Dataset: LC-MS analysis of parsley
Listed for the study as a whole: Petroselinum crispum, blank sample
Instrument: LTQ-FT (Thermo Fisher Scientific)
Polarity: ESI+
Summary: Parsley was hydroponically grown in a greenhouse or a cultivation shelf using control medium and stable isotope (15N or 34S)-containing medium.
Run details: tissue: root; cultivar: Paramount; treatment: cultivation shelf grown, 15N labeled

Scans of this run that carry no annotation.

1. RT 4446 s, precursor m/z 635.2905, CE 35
[205.048, 7]
[297.122, 70]
[301.322, 7]
[309.178, 12]
[351.152, 7]
[357.204, 33]
[383.289, 100]
[385.285, 22]
[401.257, 20]
[419.299, 8]
[431.194, 7]
[487.343, 98]
[559.444, 16]
[617.554, 13]

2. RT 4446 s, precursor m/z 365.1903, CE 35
[122.917, 100]
[123.941, 26]
[125.031, 24]
[243.154, 15]
[244.120, 30]
[245.235, 3]
[275.170, 4]
[276.125, 22]
[277.233, 7]
[278.160, 2]
[322.254, 2]
[338.270, 2]
[348.212, 12]
[349.297, 6]

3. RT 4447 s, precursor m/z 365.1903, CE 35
[122.966, 100]
[124.006, 5]
[176.905, 1]
[243.164, 32]
[244.145, 8]
[275.192, 19]
[276.244, 6]
[277.230, 2]
[319.146, 1]
[321.176, 2]
[337.310, 1]
[346.654, 2]
[347.290, 7]
[348.411, 2]

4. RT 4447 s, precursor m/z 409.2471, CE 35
[289.361, 2]
[321.248, 71]
[333.338, 19]
[346.782, 2]
[349.372, 3]
[359.311, 1]
[365.325, 10]
[373.246, 6]
[377.418, 8]
[391.258, 100]

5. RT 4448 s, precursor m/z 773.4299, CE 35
[608.599, 13]
[617.325, 13]
[625.398, 23]
[627.555, 13]
[643.536, 21]
[651.821, 13]
[687.016, 20]
[698.535, 14]
[713.269, 14]
[717.770, 24]
[727.460, 16]
[741.511, 14]
[755.008, 18]
[755.619, 100]

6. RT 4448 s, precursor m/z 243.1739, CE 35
[81.024, 18]
[90.933, 47]
[105.061, 31]
[117.025, 46]
[118.969, 22]
[129.107, 29]
[131.015, 100]
[133.064, 18]
[141.083, 36]
[143.119, 23]
[145.106, 78]
[155.068, 37]
[159.010, 67]
[173.062, 33]

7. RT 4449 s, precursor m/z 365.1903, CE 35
[122.073, 3]
[122.960, 100]
[177.051, 1]
[243.137, 34]
[275.211, 21]
[277.086, 2]
[321.290, 3]
[347.345, 7]

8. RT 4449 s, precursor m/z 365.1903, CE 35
[122.943, 100]
[123.914, 4]
[176.936, 1]
[243.147, 28]
[244.198, 7]
[275.148, 19]
[276.254, 5]
[277.251, 2]
[319.172, 1]
[321.334, 2]
[347.224, 9]
[348.286, 3]

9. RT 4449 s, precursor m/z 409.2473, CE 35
[289.244, 3]
[321.263, 71]
[329.372, 1]
[331.395, 1]
[333.374, 19]
[347.297, 14]
[359.270, 2]
[365.230, 12]
[373.374, 4]
[377.315, 9]
[391.272, 100]

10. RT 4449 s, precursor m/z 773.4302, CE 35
[391.436, 17]
[409.705, 15]
[435.693, 26]
[503.403, 14]
[544.841, 14]
[551.466, 19]
[625.332, 12]
[635.664, 23]
[699.524, 12]
[713.629, 29]
[729.720, 12]
[746.640, 14]
[755.354, 100]
[764.224, 14]

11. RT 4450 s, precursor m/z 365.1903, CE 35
[122.971, 100]
[123.998, 27]
[124.987, 22]
[243.179, 19]
[244.178, 32]
[245.264, 4]
[276.190, 20]
[277.146, 9]
[278.225, 2]
[320.270, 2]
[322.378, 2]
[338.410, 2]
[348.250, 9]
[349.248, 6]

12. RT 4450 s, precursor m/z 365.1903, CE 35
[121.929, 2]
[123.020, 100]
[177.116, 2]
[243.148, 38]
[275.193, 27]
[277.151, 2]
[321.198, 3]
[337.183, 1]
[347.127, 9]

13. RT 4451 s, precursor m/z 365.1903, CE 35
[122.974, 100]
[123.987, 4]
[177.135, 1]
[243.160, 30]
[244.208, 8]
[275.154, 17]
[276.296, 6]
[277.250, 2]
[319.083, 2]
[321.390, 3]
[337.217, 1]
[347.181, 8]
[348.293, 2]

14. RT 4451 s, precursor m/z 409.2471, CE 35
[289.221, 2]
[291.286, 1]
[321.348, 67]
[333.337, 21]
[346.421, 1]
[347.335, 14]
[349.343, 2]
[355.384, 1]
[359.370, 1]
[365.323, 11]
[373.375, 4]
[377.289, 10]
[391.265, 100]

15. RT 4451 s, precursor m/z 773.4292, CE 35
[501.236, 19]
[515.430, 17]
[577.245, 20]
[611.510, 28]
[625.408, 58]
[636.214, 25]
[652.655, 25]
[693.523, 18]
[706.684, 25]
[709.842, 16]
[713.774, 19]
[737.635, 32]
[754.769, 30]
[755.677, 100]

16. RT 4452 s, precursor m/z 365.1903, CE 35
[122.960, 100]
[243.165, 40]
[275.204, 22]
[277.263, 2]
[319.199, 1]
[321.364, 3]
[347.128, 10]

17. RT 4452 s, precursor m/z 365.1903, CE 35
[122.912, 100]
[123.911, 4]
[243.145, 27]
[244.155, 8]
[275.158, 17]
[276.267, 7]
[277.318, 2]
[321.328, 3]
[333.388, 1]
[337.266, 1]
[347.128, 8]
[348.211, 2]

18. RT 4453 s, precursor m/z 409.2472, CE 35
[289.202, 4]
[291.230, 1]
[303.177, 1]
[321.273, 84]
[329.299, 1]
[331.410, 1]
[333.377, 25]
[347.286, 15]
[359.335, 2]
[364.385, 1]
[365.406, 14]
[373.292, 4]
[377.436, 10]
[391.311, 100]

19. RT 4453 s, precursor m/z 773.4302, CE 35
[401.761, 18]
[413.430, 19]
[429.396, 17]
[469.936, 32]
[625.480, 18]
[673.374, 15]
[715.534, 15]
[727.449, 23]
[728.423, 16]
[729.367, 27]
[737.448, 18]
[754.451, 37]
[755.345, 100]
[765.366, 22]

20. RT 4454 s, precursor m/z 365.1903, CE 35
[122.906, 100]
[177.025, 1]
[243.120, 35]
[275.203, 22]
[277.257, 2]
[319.342, 1]
[321.386, 3]
[337.273, 1]
[346.749, 2]
[347.396, 6]

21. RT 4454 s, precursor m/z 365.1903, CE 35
[122.934, 100]
[123.999, 4]
[177.008, 1]
[243.137, 30]
[244.187, 7]
[275.130, 19]
[276.136, 5]
[277.215, 2]
[319.206, 1]
[321.326, 3]
[337.324, 1]
[347.335, 7]
[348.377, 2]

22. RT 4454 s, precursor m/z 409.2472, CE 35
[289.267, 4]
[291.324, 2]
[321.264, 74]
[329.284, 1]
[333.321, 23]
[347.341, 18]
[349.405, 3]
[355.392, 1]
[359.250, 2]
[365.272, 14]
[373.321, 4]
[377.410, 9]
[391.315, 100]

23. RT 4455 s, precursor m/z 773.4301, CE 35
[279.967, 16]
[321.777, 19]
[355.195, 20]
[376.248, 18]
[407.088, 18]
[567.244, 16]
[573.967, 18]
[617.414, 37]
[701.326, 17]
[713.599, 35]
[723.999, 18]
[746.061, 25]
[752.150, 22]
[755.445, 100]

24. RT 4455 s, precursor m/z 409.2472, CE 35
[321.267, 92]
[322.326, 49]
[333.345, 14]
[334.397, 13]
[347.326, 37]
[348.383, 14]
[349.402, 11]
[365.271, 23]
[366.328, 8]
[373.282, 15]
[377.326, 17]
[378.406, 9]
[391.311, 100]
[392.304, 59]

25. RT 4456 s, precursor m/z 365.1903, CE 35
[122.060, 4]
[123.027, 100]
[177.087, 1]
[243.216, 37]
[275.191, 26]
[277.065, 3]
[319.264, 2]
[321.310, 5]
[346.723, 3]
[347.384, 6]

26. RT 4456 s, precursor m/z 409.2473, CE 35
[289.204, 4]
[291.236, 1]
[321.220, 84]
[329.382, 1]
[331.375, 2]
[332.773, 1]
[346.278, 1]
[347.393, 20]
[349.295, 4]
[359.361, 3]
[365.295, 17]
[373.411, 4]
[377.362, 13]
[391.343, 100]

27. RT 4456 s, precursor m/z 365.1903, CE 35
[122.961, 100]
[123.932, 3]
[243.141, 28]
[244.256, 6]
[275.132, 18]
[276.155, 3]
[277.266, 2]
[319.205, 1]
[321.240, 2]
[347.337, 8]
[348.364, 1]

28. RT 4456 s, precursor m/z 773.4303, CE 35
[456.724, 11]
[479.444, 9]
[531.126, 10]
[551.641, 9]
[595.738, 12]
[631.598, 9]
[699.526, 29]
[708.216, 8]
[736.763, 10]
[738.790, 8]
[741.649, 13]
[752.062, 10]
[754.710, 16]
[755.478, 100]

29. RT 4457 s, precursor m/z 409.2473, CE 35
[289.331, 7]
[321.270, 100]
[322.363, 44]
[333.296, 12]
[334.196, 9]
[347.308, 41]
[348.318, 15]
[349.290, 8]
[365.276, 17]
[366.263, 13]
[373.236, 13]
[377.314, 15]
[391.317, 98]
[392.304, 51]

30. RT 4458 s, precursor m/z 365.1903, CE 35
[122.089, 3]
[122.936, 100]
[177.105, 2]
[243.221, 35]
[275.128, 26]
[321.311, 3]
[347.408, 9]
